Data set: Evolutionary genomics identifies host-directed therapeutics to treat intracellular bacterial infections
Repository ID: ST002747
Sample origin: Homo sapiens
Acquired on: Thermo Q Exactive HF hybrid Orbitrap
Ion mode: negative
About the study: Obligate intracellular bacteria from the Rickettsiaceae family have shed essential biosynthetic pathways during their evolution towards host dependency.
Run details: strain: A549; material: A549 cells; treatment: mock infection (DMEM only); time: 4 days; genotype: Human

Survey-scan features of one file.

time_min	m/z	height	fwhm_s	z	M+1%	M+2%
1.02	298.8351	3.8e5	1	-	-	-
1.02	138.8601	3.5e5	4	-	-	-
1.02	408.7885	3.1e5	1	-	-	-
1.02	335.8619	2.3e5	1	-	-	-
1.02	306.8684	2.3e5	1	-	-	-
1.02	300.8322	1.2e5	1	-	-	-
1.02	188.9332	1.3e6	2	-	-	-
1.02	336.8588	1.3e6	1	1	9	14
1.02	128.8781	1.3e6	2	-	-	-
1.02	136.9097	8.3e5	3	-	-	-
1.02	187.8610	6.8e5	1	-	-	-
1.02	316.8012	6.6e5	1	-	-	-
1.02	182.8966	6.4e5	4	-	-	-
1.02	87.9253	6.2e5	1	-	-	-
1.02	144.9432	6.2e5	2	-	-	-
1.02	326.8300	5.3e5	1	-	-	-
1.02	308.7695	4.5e5	1	-	-	-
1.02	306.7724	4.4e5	1	-	-	-
1.02	189.8581	4.3e5	1	-	-	-
1.02	318.7981	3.9e5	1	-	-	-
1.02	203.9367	3.8e5	3	-	-	-
1.02	194.9242	2.7e5	3	-	-	-
1.02	92.9200	2.5e5	3	-	-	-
1.02	196.8943	2.5e5	2	-	-	-
1.02	138.9068	2.4e5	3	-	-	-
1.02	197.8898	2.4e5	2	-	-	-
1.02	103.9202	2.1e5	2	-	-	-
1.02	147.9389	2.0e5	1	-	-	-
1.02	207.8368	2.0e5	2	-	-	-
1.02	98.9491	1.9e5	2	-	-	-
1.02	191.9284	1.8e5	2	-	-	-
1.02	148.9187	1.8e5	2	-	-	-
1.02	321.8723	1.7e5	3	-	-	-
1.02	462.8055	1.7e5	2	-	-	-
1.02	472.8339	1.7e5	2	-	-	-
1.02	404.8463	1.6e5	3	-	-	-
1.02	334.8635	1.6e5	1	-	-	-
1.02	328.8268	1.5e5	1	-	-	-
1.02	376.8510	1.5e5	1	-	-	-
1.02	162.8779	1.4e5	4	-	-	-
